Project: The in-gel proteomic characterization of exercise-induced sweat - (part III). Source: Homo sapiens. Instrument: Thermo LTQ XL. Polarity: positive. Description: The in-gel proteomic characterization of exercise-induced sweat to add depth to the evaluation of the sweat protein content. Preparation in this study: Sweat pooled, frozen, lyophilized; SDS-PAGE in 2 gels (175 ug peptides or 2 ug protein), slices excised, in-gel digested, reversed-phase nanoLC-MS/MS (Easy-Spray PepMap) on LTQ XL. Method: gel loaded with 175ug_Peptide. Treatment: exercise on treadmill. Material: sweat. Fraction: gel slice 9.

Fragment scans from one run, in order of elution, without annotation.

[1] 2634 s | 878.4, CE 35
>10% at m/z 761.4 763.7 765.5 833.3 841.8 843.5 850.6 859.4 860.4 861.5.
<10% at m/z 536.2 551.3 579.3 650.4 664.3 741.9 746.3 748.4 779.4 832.1 849.7 858.0.

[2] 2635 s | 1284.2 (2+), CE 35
>10% at m/z 972.8 1051.6 1110.8 1143.6 1167.5 1203.4 1218.3 1219.2 1224.6 1236.0 1237.6 1240.6 1248.0 1251.9 1252.9 1261.0 1262.0 1265.2 1265.9 1266.7 1356.0 1368.2.

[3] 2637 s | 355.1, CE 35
>10% at m/z 267.0 284.9 337.0.
<10% at m/z 291.0 295.1 298.9 309.1 310.9 313.8 318.9 326.3 327.2 335.0 336.2 338.0 339.0 354.9.

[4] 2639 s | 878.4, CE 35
>10% at m/z 551.2 761.4 763.5 764.3 765.6 779.5 817.7 831.7 832.6 833.5 841.9 843.0 850.4 859.0 859.9 860.6 861.5.
<10% at m/z 666.4 741.7 747.7 748.6 749.4.

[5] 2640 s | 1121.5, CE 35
>10% at m/z 425.2 679.3 1073.6 1086.7 1091.5 1103.6 1104.5.
<10% at m/z 550.3 554.2 717.6 830.4 842.3 878.6 960.5 969.5 977.6 1007.4 1021.5 1056.5 1085.5 1092.4 1102.4.

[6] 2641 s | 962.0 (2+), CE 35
>10% at m/z 789.8 830.9 832.7 839.2 840.9 847.6 848.2 889.1 896.8 897.6 898.8 905.4 906.1 915.7 926.2 930.9 939.6 943.8 944.5 945.3 948.1 948.7.

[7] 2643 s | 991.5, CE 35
>10% at m/z 843.5 854.5 860.5 876.6 877.6 878.6 892.3 917.8 927.4 945.9 946.7 947.5 954.9 957.0 962.5 963.6 969.5 970.5 972.6 973.5 974.5 977.2.

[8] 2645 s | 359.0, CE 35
>10% at m/z 212.1 340.9.
<10% at m/z 245.0 264.9 269.1 270.1 285.1 287.0 312.4 313.2 314.1 315.0 315.9 318.0 319.2 323.1 326.9 330.2 331.1 339.1 342.2 358.7.

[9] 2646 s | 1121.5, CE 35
>10% at m/z 425.3 1073.6 1085.5 1086.8 1091.5 1102.8 1103.6 1104.6.
<10% at m/z 679.5 717.6 842.5 878.2 960.4 977.5 1006.7 1007.7 1056.5 1059.7 1074.8 1089.9 1092.6 1093.8.

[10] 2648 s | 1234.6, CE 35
>10% at m/z 1106.5 1119.7 1169.6 1199.6 1203.1 1215.5 1216.5 1217.6.
<10% at m/z 425.3 549.9 765.5 782.2 973.4 1080.2 1167.6 1168.3 1170.7 1180.8 1193.3 1201.8 1204.5 1209.3.

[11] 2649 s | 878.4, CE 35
>10% at m/z 664.6 692.4 746.3 747.5 761.4 763.7 764.8 765.6 831.7 833.0 833.6 842.3 843.5 850.5 858.0 859.5 860.5 861.5.
<10% at m/z 480.3 651.3 741.5 824.9.

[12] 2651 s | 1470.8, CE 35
>10% at m/z 1085.8 1102.7 1392.5 1393.5 1426.8 1436.7 1452.3 1453.1 1453.8.
<10% at m/z 547.2 565.5 693.2 824.7 1051.7 1053.5 1124.7 1200.6 1310.9 1338.8 1360.0 1406.9 1435.4.

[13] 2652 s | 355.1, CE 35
>10% at m/z 267.0 285.0 336.4 337.0.
<10% at m/z 226.3 269.1 284.3 291.1 311.1 314.0 319.0 327.0 335.0 338.0 339.0 354.9.

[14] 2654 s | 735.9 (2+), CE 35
>10% at m/z 534.4 599.1 599.9 620.9 621.9 641.2 642.0 647.2 672.7 675.6 676.7 688.7 689.6 691.0 692.0 697.9 699.2 700.0 715.1 716.4 717.3 718.1.

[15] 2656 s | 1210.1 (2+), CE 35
>10% at m/z 958.7 1070.2 1078.8 1117.7 1126.6 1127.3 1135.4 1136.2 1144.0 1144.7 1165.5 1166.6 1191.6 1192.9 1444.5 1617.6 1730.9 1818.0 1886.8 1888.0 1905.0 1906.0.

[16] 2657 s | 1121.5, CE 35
>10% at m/z 842.6 977.5 989.9 1007.5 1008.6 1056.6 1074.7 1076.7 1084.8 1085.6 1086.6 1091.3 1093.8 1094.6 1099.6 1101.0 1102.1 1103.0 1103.6 1104.7.
<10% at m/z 679.0 990.6.

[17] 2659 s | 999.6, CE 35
>10% at m/z 413.2 542.2 641.2 754.2 980.7.
<10% at m/z 314.3 342.2 359.2 458.3 541.0 613.2 736.2 771.6 853.6 884.8 942.8 953.0 963.3 969.9 971.8 981.7 982.6.

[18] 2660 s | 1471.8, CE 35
>10% at m/z 1102.6 1103.5 1391.6 1436.7 1452.7 1453.8 1454.7.
<10% at m/z 522.2 536.5 693.5 711.3 1034.5 1058.5 1166.0 1167.0 1200.9 1280.5 1357.8 1405.6 1425.1 1427.6 1436.0.

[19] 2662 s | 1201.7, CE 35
>10% at m/z 758.6 801.5 940.4 951.5 1045.8 1141.6 1153.5 1156.9 1157.8 1165.3 1166.9 1171.6 1183.1 1183.7 1184.8.
<10% at m/z 765.5 826.6 836.9 1087.5 1166.2 1172.6 1174.8.

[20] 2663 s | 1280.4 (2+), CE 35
>10% at m/z 815.2 827.7 1051.9 1052.7 1149.1 1164.0 1177.4 1195.6 1243.7 1247.0 1249.2 1261.6 1262.5 1263.4 1353.1 1362.2 1422.9 1429.3 1430.5 1478.5 1532.3 1535.5.

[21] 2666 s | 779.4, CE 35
>10% at m/z 480.2 551.4 647.0 648.1 664.5 665.4 666.5 719.7 732.9 734.8 744.5 751.6 758.6 760.4 761.2 762.5.
<10% at m/z 534.2 591.3 657.9 685.1 742.4 743.2.

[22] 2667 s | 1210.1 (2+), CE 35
>10% at m/z 1070.1 1078.4 1109.0 1126.5 1127.4 1135.1 1135.9 1148.6 1165.6 1166.7 1175.3 1182.6 1183.8 1191.7 1192.6 1193.5 1904.9.
<10% at m/z 1087.6 1144.8 1315.8 1730.9 1886.9.

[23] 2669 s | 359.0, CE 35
>10% at m/z 315.0 340.9 342.1 358.8.
<10% at m/z 146.9 212.1 245.1 269.1 270.1 271.1 288.6 297.0 299.0 301.1 313.1 316.0 318.0 323.0 324.1 327.0 331.1 339.0.

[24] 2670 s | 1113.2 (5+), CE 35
>10% at m/z 910.2 933.7 938.8 952.9 959.0 1049.9 1053.4 1094.7 1095.6 1096.3 1097.3 1171.6 1201.9 1213.3 1220.8 1225.3 1251.5 1281.8 1323.9 1344.0 1437.7 1438.9.

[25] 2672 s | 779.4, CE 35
>10% at m/z 437.3 480.2 551.3 647.3 664.5 665.6 666.3 734.4 743.1 744.4 751.4 761.2 762.4.
<10% at m/z 534.4 636.3 646.3 648.4 649.3 732.7 733.7 758.5 760.2.

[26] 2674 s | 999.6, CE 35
>10% at m/z 342.0 413.2 542.1 641.2 754.3 980.9 981.9.
<10% at m/z 458.5 524.0 613.2 623.4 658.5 870.8 884.7 941.0 952.7 954.6 962.9 970.1 971.1 973.0 976.7.

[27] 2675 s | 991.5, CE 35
>10% at m/z 761.4 763.6 777.4 854.6 860.4 861.5 876.5 877.7 878.5 892.5 946.5 955.2 956.4 962.9 963.6 972.7 973.6 974.6.
<10% at m/z 551.5 765.5 779.4 862.6.

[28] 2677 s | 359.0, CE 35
>10% at m/z 212.1 244.9 340.3 341.1 342.2 358.8.
<10% at m/z 262.3 268.2 270.1 287.1 299.1 300.5 313.1 314.2 315.1 317.3 318.0 323.1 327.1 330.3 331.2 339.1.

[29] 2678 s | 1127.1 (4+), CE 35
>10% at m/z 910.1 961.4 1052.3 1110.6 1172.1 1175.7 1209.9 1220.7 1242.4 1243.2 1275.8 1281.1 1291.2 1296.7 1318.7 1328.6 1334.7 1343.5 1344.4 1356.7 1378.3 1416.2.

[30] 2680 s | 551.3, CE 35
>10% at m/z 252.2 436.9 438.2 506.1 515.1 516.3 523.2 532.5 533.2 534.3.
<10% at m/z 249.1 324.1 347.3 363.2 381.1 457.0 488.0 492.0 504.8 506.9 513.0 530.8.

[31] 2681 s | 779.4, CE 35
>10% at m/z 437.2 480.3 534.2 551.2 646.4 647.3 664.4 665.4 666.4 707.5 734.4 743.2 744.3 751.5 760.7 761.5 762.4.
<10% at m/z 619.2 631.3 636.4 648.4 649.4.

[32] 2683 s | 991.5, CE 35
>10% at m/z 551.4 805.5 860.5 861.5 862.6 876.9 878.6 892.5 946.5 956.6 963.5 972.8 973.7 974.6.
<10% at m/z 761.5 764.4 777.6 854.4 877.9 944.9 955.6 970.6.

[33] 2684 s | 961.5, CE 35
>10% at m/z 504.3 570.1 571.1 572.1 589.3 617.3 657.2 667.4 685.2 702.3 798.3 825.0 846.6 897.8 901.7 914.8 924.5 928.8 939.7 942.8 943.7 944.5.

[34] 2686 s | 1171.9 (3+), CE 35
>10% at m/z 817.0 992.5 998.0 1096.6 1144.3 1145.2 1148.8 1153.9 1154.7 1155.4 1156.8 1211.6 1230.5 1275.9 1334.7 1440.4 1448.9 1628.2 1676.9 1677.9 1694.8 1818.9.

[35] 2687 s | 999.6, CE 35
>10% at m/z 413.1 542.0 641.2 754.2 885.0 981.2 982.1.
<10% at m/z 342.1 623.2 665.2 836.6 862.8 927.4 933.9 952.9 955.1 963.5 967.4 970.9 975.0 978.2 980.4.

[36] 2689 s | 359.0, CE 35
>10% at m/z 212.0 315.0 330.6 338.9 340.5 341.1 342.2 358.8.
<10% at m/z 245.1 264.8 269.2 270.1 271.0 278.8 287.1 301.0 313.4 314.3 317.9 322.9 327.0 331.3.

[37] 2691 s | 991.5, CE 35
>10% at m/z 777.5 860.4 876.7 877.8 878.6 892.5 945.2 946.4 956.6 963.6 972.6 973.4 974.5.
<10% at m/z 649.4 761.3 833.4 854.6 862.5 905.7 947.4 949.5 970.7.

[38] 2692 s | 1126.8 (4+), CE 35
>10% at m/z 664.5 910.9 968.6 1052.0 1094.4 1104.8 1107.2 1108.6 1109.6 1110.7 1113.3 1220.0 1220.8 1275.3 1280.8 1290.9 1296.4 1318.7 1334.6 1343.3 1357.0 1415.7.

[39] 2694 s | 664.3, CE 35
>10% at m/z 550.0 551.4 619.6 628.1 629.1 636.4 646.2 647.4.
<10% at m/z 347.2 365.3 478.4 533.4 571.1 601.3 604.9 606.1 617.8 618.8 620.6 644.1 645.0 654.4.

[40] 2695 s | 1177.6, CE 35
>10% at m/z 860.5 878.5 963.5 991.5 1046.5 1047.5 1048.6 1064.7 1078.0 1102.8 1142.7 1149.6 1156.3 1158.8 1159.6 1160.7.
<10% at m/z 779.4 1060.8 1062.8 1063.8 1078.6 1165.2.

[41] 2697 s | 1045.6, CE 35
>10% at m/z 758.6 1001.1 1001.7 1009.6 1010.7 1015.7 1027.1 1027.8 1028.7.
<10% at m/z 521.3 634.5 741.4 845.4 931.6 983.5 984.9 997.8 999.8 1013.4 1017.9 1024.9 1029.8.

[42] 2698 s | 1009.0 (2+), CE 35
>10% at m/z 758.4 836.5 837.1 845.6 894.1 932.4 951.0 951.8 964.7 965.5 967.8 972.5 975.9 976.5 977.2 977.9 988.1 990.4 991.3 992.2 1045.7 1201.8.

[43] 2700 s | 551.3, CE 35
>10% at m/z 252.1 347.1 437.1 438.1 506.2 516.3 523.2 532.8 533.5 534.3.
<10% at m/z 249.1 363.3 365.2 381.1 419.2 456.9 480.3 505.0 507.3 514.7 515.4 531.0.

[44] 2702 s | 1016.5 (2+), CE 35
>10% at m/z 959.2 984.8.
<10% at m/z 758.5 812.7 844.7 845.6 927.2 932.5 975.9 984.1 987.6 998.0 998.8 999.6 1001.1 1045.6 1201.7.

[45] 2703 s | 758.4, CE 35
>10% at m/z 480.2 680.4 698.5 714.4 722.3 723.4 739.7 740.5 741.4.
<10% at m/z 359.1 462.2 489.2 497.3 521.3 566.4 567.3 601.4 643.8 663.5 694.2 696.4 713.8.

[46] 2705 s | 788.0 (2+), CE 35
>10% at m/z 756.2.
<10% at m/z 658.2 674.3 742.8 747.0 747.7 769.5 770.2 932.6 1045.7.

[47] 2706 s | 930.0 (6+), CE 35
>10% at m/z 758.4 854.0 858.4 882.2 896.5 900.0 903.3 907.0 911.1 911.8 915.2 960.6 998.5 1037.9 1110.7 1133.5 1138.3 1144.4 1161.7 1183.4 1200.9 1205.4.

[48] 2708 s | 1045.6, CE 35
>10% at m/z 758.5 1001.5 1009.8 1015.6 1027.0 1027.6 1028.6.
<10% at m/z 521.3 634.4 741.4 810.5 827.4 828.4 845.6 980.7 983.6 997.5 1003.7 1010.7 1011.7 1013.0 1016.6.

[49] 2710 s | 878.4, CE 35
>10% at m/z 551.2 761.4 765.0 765.6 779.4 833.5 843.4 850.4 859.7 860.6 861.5.
<10% at m/z 480.2 579.3 650.4 651.3 664.4 692.5 747.4 749.4 763.6 832.6 842.3.

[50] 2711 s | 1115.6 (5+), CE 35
>10% at m/z 943.0 964.4 1043.5 1056.3 1095.0 1099.0 1099.9 1103.3 1159.4 1175.4 1200.3 1212.7 1213.3 1220.7 1224.9 1228.7 1229.4 1257.2 1285.8 1296.8 1343.6 1446.2.

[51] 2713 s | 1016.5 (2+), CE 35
>10% at m/z 812.8 927.1 959.2 976.0 984.6 985.2.
<10% at m/z 758.5 836.1 844.6 845.4 927.9 932.5 933.5 950.4 960.1 976.7 987.3 998.4 999.4 1045.7 1201.9 1202.9.

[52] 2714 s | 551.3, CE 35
>10% at m/z 252.1 437.0 438.2 506.2 516.3 523.1 533.2 534.3.
<10% at m/z 347.1 363.3 365.2 381.2 409.4 414.2 419.3 457.0 466.2 505.0 507.5 515.2 530.9 532.3.

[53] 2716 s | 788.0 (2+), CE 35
>10% at m/z 756.3 757.1.
<10% at m/z 673.9 742.7 747.3 769.7 770.5 779.0 932.5 1045.6.

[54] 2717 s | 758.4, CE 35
>10% at m/z 643.7 673.4 694.7 696.2 698.6 714.3 721.9 722.6 723.5 739.9 740.5 741.4.
<10% at m/z 479.7 521.3 566.7 584.4 644.3 681.5 693.4 697.5 724.5 738.1.

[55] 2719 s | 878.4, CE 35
>10% at m/z 551.3 664.4 761.4 764.8 765.4 779.6 833.5 843.4 850.4 859.6 860.5 861.6.
<10% at m/z 480.3 579.2 650.3 651.3 692.5 747.5 749.5 763.5 832.6 842.4.

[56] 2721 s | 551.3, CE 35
>10% at m/z 252.0 347.2 437.2 506.4 515.2 516.2 523.2 532.9 533.6 534.5.
<10% at m/z 249.1 363.2 409.1 438.2 457.1 466.1 488.3 505.1 507.3 522.5 531.3 550.9.

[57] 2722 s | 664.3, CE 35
>10% at m/z 551.5 619.4 628.0 629.3 636.3 646.3 647.4.
<10% at m/z 347.3 433.3 533.4 534.5 549.7 550.8 569.9 571.1 579.3 605.0 617.9 618.7 620.3 644.0 645.3.

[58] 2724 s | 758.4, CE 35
>10% at m/z 644.0 698.4 712.1 714.5 721.8 722.6 739.7 740.6 741.5.
<10% at m/z 365.3 383.2 462.3 479.4 480.4 567.5 584.3 608.4 622.1 680.6 693.7 696.4 699.1.

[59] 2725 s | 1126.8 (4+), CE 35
>10% at m/z 910.2 911.1 991.5 1052.2 1053.9 1101.6 1105.0 1108.4 1109.5 1110.7 1111.8 1114.8 1172.4 1210.1 1220.3 1242.8 1281.1 1291.1 1297.0 1318.8 1334.9 1343.4.

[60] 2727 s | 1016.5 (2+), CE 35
>10% at m/z 812.9 927.3 959.3 976.1 976.8 984.6 985.3.
<10% at m/z 758.5 844.6 845.4 870.4 923.5 932.6 933.5 960.2 967.2 987.6 998.6 999.4 1045.5 1046.6 1201.8.

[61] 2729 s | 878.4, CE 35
>10% at m/z 551.3 761.3 763.5 765.3 779.4 833.4 843.4 850.4 859.8 860.5 861.4.
<10% at m/z 480.3 579.3 650.5 664.6 666.3 692.5 733.3 747.4 749.5 832.5 842.2.

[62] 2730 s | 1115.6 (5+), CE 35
>10% at m/z 964.1 964.8 1043.5 1056.5 1095.2 1096.4 1099.2 1100.1 1102.9 1103.5 1175.7 1184.4 1200.1 1200.9 1213.3 1228.9 1257.2 1285.8 1335.3 1343.2 1344.0 1446.5.

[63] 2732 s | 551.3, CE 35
>10% at m/z 252.2 506.3 516.3 523.3 533.2 534.2.
<10% at m/z 249.0 267.0 324.3 347.3 363.2 365.1 381.1 409.2 414.1 419.2 437.2 438.2 505.3 507.3 515.2 532.4.
